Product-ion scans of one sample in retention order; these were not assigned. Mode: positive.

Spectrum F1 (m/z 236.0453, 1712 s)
(227.1755,100%), (224.9272,6%), (217.9325,7%), (206.9169,5%), (190.9874,10%), (181.8317,6%), (180.1099,8%), (152.8896,4%), (152.1380,4%), (149.1727,4%), (120.0237,36%), (117.9752,5%), (96.0663,4%), (94.9668,4%), (82.8859,5%), (62.0841,4%), (50.9024,4%)

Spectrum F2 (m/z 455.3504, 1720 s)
(437.3392,100%), (436.3365,72%), (435.3331,5%), (419.3286,2%), (418.3258,4%), (338.2344,5%), (337.2315,15%), (336.2283,5%), (327.2833,2%), (227.1948,5%), (226.1915,5%), (211.1716,2%), (211.1522,4%), (210.1683,17%), (210.1487,4%), (209.1649,17%)

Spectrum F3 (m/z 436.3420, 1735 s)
(418.3257,28%), (417.3224,30%), (337.2316,59%), (336.2282,100%), (335.2445,5%), (326.2801,3%), (309.2536,2%), (229.1629,2%), (228.1597,4%), (227.1948,18%), (226.1914,52%), (211.1523,7%), (210.1682,7%), (210.1490,16%), (209.1649,24%), (120.0236,3%)

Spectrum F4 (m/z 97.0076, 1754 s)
(97.0075,10%), (86.1043,7%), (78.9970,100%), (78.9700,7%), (75.0522,7%), (74.8891,6%), (58.9610,6%), (54.0699,6%)

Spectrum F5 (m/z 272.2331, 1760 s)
(257.9181,3%), (257.1723,2%), (256.1740,35%), (256.1544,44%), (255.9122,8%), (255.8774,3%), (255.2066,2%), (255.1704,100%), (255.1488,2%), (255.1334,6%), (254.9306,6%), (246.0117,5%), (241.1549,19%), (234.1399,2%), (231.9970,23%), (228.1601,3%), (228.1234,4%), (228.0795,8%), (227.7598,2%), (223.1801,3%), (216.0980,2%), (202.9582,6%), (201.9722,3%), (184.0903,7%), (184.0672,2%), (153.0784,17%), (144.0680,2%), (136.9151,2%), (136.8665,2%), (136.0056,5%), (120.0237,22%), (114.1278,7%), (114.0911,3%), (82.9848,3%), (77.0109,2%), (72.0412,2%)

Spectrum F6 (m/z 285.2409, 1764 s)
(277.2292,7%), (276.7275,21%), (276.2358,23%), (267.7226,2%), (267.1704,2%), (239.1472,2%), (227.1755,100%), (222.9689,13%), (218.1705,5%), (213.1780,23%), (210.1688,2%), (210.1487,11%), (209.1648,37%), (136.0053,3%), (120.0236,16%), (117.1385,5%), (100.1120,15%)

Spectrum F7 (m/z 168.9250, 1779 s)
(168.9251,77%), (158.9631,9%), (140.9528,15%), (137.0169,7%), (134.8735,7%), (125.9736,16%), (123.0804,10%), (120.0237,100%), (115.1246,8%), (106.1365,7%), (76.0775,8%), (74.1018,7%), (63.0405,6%)

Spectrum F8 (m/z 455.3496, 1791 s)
(437.3392,91%), (436.3365,100%), (435.3328,5%), (419.3295,4%), (418.3260,5%), (344.3099,2%), (338.2344,9%), (337.2317,25%), (336.2282,8%), (327.2838,3%), (227.1949,8%), (226.1913,7%), (211.1716,5%), (211.1521,6%), (210.1682,27%), (210.1488,6%), (209.1649,28%), (120.0236,3%)

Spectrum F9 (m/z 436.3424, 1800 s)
(418.3258,39%), (417.3224,31%), (337.2316,84%), (336.2281,100%), (335.2444,5%), (326.2803,4%), (228.1595,4%), (227.1948,22%), (226.1915,59%), (211.1522,7%), (210.1683,10%), (210.1489,20%), (209.1649,28%), (182.1539,3%), (166.1592,3%), (120.0237,4%)

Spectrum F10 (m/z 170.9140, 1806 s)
(170.9141,100%), (153.0914,10%), (152.9034,24%), (136.1474,6%), (135.9702,5%), (124.0010,5%), (120.0236,80%), (119.9959,7%), (118.9838,6%), (117.0744,6%), (114.1514,7%), (99.0615,5%), (93.8595,7%), (59.0809,6%)

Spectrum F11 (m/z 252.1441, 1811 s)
(237.9389,9%), (227.1653,3%), (158.8885,3%), (157.8987,3%), (145.0783,3%), (144.0207,3%), (137.0653,3%), (136.0621,3%), (136.0063,4%), (134.8216,3%), (133.1052,33%), (132.1019,25%), (122.9048,2%), (120.0235,18%), (117.9946,3%), (112.1259,3%), (105.1103,79%), (104.1070,100%), (98.9754,3%), (68.9140,2%), (59.0747,3%)

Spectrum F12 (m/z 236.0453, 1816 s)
(227.1756,100%), (190.9875,10%), (180.1109,9%), (167.0125,6%), (155.8048,6%), (136.0056,6%), (120.0236,64%), (99.9824,5%), (81.0179,5%), (71.0987,5%), (69.0987,5%), (65.9239,5%)

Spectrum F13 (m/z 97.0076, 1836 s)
(97.0075,12%), (83.1006,5%), (78.9970,100%), (70.9620,6%), (53.9105,5%)

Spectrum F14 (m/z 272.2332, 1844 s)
(255.1704,100%), (254.9301,3%), (250.1552,2%), (244.2025,4%), (240.1239,5%), (227.1751,4%), (226.9279,10%), (209.1637,2%), (190.9402,3%), (165.1019,2%), (128.1433,5%), (120.0236,18%)

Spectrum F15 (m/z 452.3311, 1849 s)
(452.3315,8%), (435.3331,65%), (434.3209,100%), (433.3174,81%), (425.3211,2%), (424.3173,5%), (415.3068,2%), (409.3172,2%), (355.2422,72%), (354.2387,52%), (338.2155,37%), (337.2122,42%), (336.2281,28%), (335.2183,2%), (334.2115,3%), (325.2682,8%), (324.2645,19%), (323.2805,14%), (228.1794,4%), (228.1590,4%), (227.1753,10%), (226.1913,8%), (226.1440,3%), (225.1595,3%), (211.1525,7%), (210.1687,6%), (210.1489,23%), (209.1649,36%), (208.1525,11%), (208.1332,8%), (207.1492,42%), (180.1387,3%), (120.0237,15%)

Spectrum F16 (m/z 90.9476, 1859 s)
(88.0043,68%), (85.0715,82%), (78.0702,85%), (76.9991,79%), (76.9231,86%), (65.9555,85%), (52.9024,74%), (51.0791,100%)

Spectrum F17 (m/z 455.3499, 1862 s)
(437.3391,77%), (436.3364,100%), (435.3333,3%), (419.3288,3%), (418.3256,6%), (338.2341,7%), (337.2316,22%), (336.2282,8%), (327.2838,3%), (227.1949,9%), (226.1913,8%), (211.1717,4%), (211.1523,6%), (210.1682,27%), (210.1486,6%), (209.1649,27%)

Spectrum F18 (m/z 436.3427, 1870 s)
(418.3258,28%), (417.3224,31%), (337.2316,65%), (336.2282,100%), (335.2444,6%), (326.2802,4%), (228.1594,4%), (227.1948,18%), (226.1915,54%), (211.1523,6%), (210.1682,7%), (210.1490,18%), (209.1650,26%), (182.1540,2%), (166.1592,2%), (120.0237,3%)

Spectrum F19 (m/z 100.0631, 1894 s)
(96.9124,7%), (72.0682,100%), (67.9249,7%), (65.9428,5%), (61.9549,6%)

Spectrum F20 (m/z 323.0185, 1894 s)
(323.0187,11%), (305.0275,25%), (304.0241,100%), (295.0238,10%), (251.0340,7%)

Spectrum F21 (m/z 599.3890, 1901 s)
(581.4117,3%), (580.4074,6%), (538.3374,8%), (499.3013,23%), (470.3703,5%), (467.3481,53%), (459.2708,4%), (453.3440,2%), (424.3058,5%), (416.2279,50%), (411.2851,3%), (385.2698,100%), (345.2394,3%), (324.2173,3%), (302.1962,29%), (298.2014,81%), (242.1390,2%), (216.1231,49%), (202.1075,7%), (184.1696,7%)

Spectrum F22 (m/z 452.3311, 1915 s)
(452.3323,4%), (435.3331,22%), (434.3486,63%), (434.3247,31%), (433.3176,87%), (424.3172,2%), (409.3167,2%), (355.2422,30%), (354.2388,54%), (343.3067,16%), (338.2159,10%), (337.2122,42%), (336.2281,77%), (335.2444,2%), (334.2122,3%), (326.2805,2%), (325.2681,4%), (324.2646,16%), (323.2805,8%), (228.1594,13%), (227.1755,22%), (226.1915,42%), (211.1517,3%), (210.1489,26%), (209.1650,100%), (208.1527,4%), (208.1330,3%), (207.1493,23%), (182.1540,2%), (120.0236,5%)

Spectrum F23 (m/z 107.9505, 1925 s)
(89.9399,100%), (75.9038,4%), (52.0348,4%)

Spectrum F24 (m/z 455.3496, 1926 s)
(437.3391,50%), (436.3364,100%), (435.3333,2%), (419.3291,2%), (418.3257,6%), (338.2343,5%), (337.2316,22%), (336.2282,7%), (327.2841,3%), (227.1949,7%), (226.1914,8%), (211.1717,2%), (211.1521,5%), (210.1682,25%), (210.1489,6%), (209.1649,25%)

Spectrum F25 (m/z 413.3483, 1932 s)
(396.0699,5%), (395.3381,41%), (395.1240,70%), (395.0663,27%), (377.1131,9%), (368.0766,100%), (343.3067,7%), (325.2963,3%), (297.2173,19%), (228.1595,10%), (227.1756,10%), (210.1490,10%), (209.1649,22%), (187.1806,5%), (170.1540,6%), (120.0237,3%)

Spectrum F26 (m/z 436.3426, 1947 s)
(418.3259,28%), (417.3224,35%), (337.2317,58%), (336.2282,100%), (335.2442,6%), (326.2806,5%), (325.2957,2%), (309.2541,2%), (228.1594,4%), (227.1948,17%), (226.1915,51%), (211.1523,6%), (210.1682,9%), (210.1490,18%), (209.1650,28%), (182.1537,2%), (166.1590,3%)

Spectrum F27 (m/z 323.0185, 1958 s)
(323.0187,13%), (305.0276,24%), (304.0240,100%), (295.0238,11%), (251.0340,9%)

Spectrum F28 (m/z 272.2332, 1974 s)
(255.1704,100%), (254.1867,3%), (245.2007,6%), (244.9361,2%), (240.1234,5%), (231.9971,7%), (230.1391,2%), (226.9276,11%), (209.1644,2%), (199.2169,3%), (190.9394,3%), (165.1024,2%), (153.0785,6%), (145.1331,2%), (128.1436,9%), (120.0236,24%), (108.0445,2%)

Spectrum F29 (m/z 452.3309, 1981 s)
(435.3332,100%), (417.3223,9%), (343.3068,2%), (336.2281,34%), (335.2440,4%), (326.2802,5%), (228.1594,3%), (226.1914,16%), (210.1489,12%), (209.1649,52%), (120.0236,4%)

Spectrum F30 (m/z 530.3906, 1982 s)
(513.2263,16%), (508.8050,3%), (486.0725,5%), (485.3356,12%), (451.3280,100%), (449.3123,9%), (448.5078,4%), (437.9614,4%), (431.3012,4%), (422.1708,23%), (341.2714,3%), (336.2017,6%), (329.3628,3%), (270.0824,4%), (260.8567,4%), (237.9208,3%), (225.0413,3%), (208.0554,3%), (205.9214,4%), (195.0627,4%), (174.1148,3%), (154.9131,4%)

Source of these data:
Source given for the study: environmental samples
Mass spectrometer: LTQ Orbitrap Velos Pro
Preparation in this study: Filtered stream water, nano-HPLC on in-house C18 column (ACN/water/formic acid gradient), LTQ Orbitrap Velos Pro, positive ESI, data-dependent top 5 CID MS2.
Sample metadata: treatment: DBNPA biocide; material: stream water; health: hydraulic fracturing unimpacted; setting: East Elk stream; time: day 7; microcosm type: biotic
Title: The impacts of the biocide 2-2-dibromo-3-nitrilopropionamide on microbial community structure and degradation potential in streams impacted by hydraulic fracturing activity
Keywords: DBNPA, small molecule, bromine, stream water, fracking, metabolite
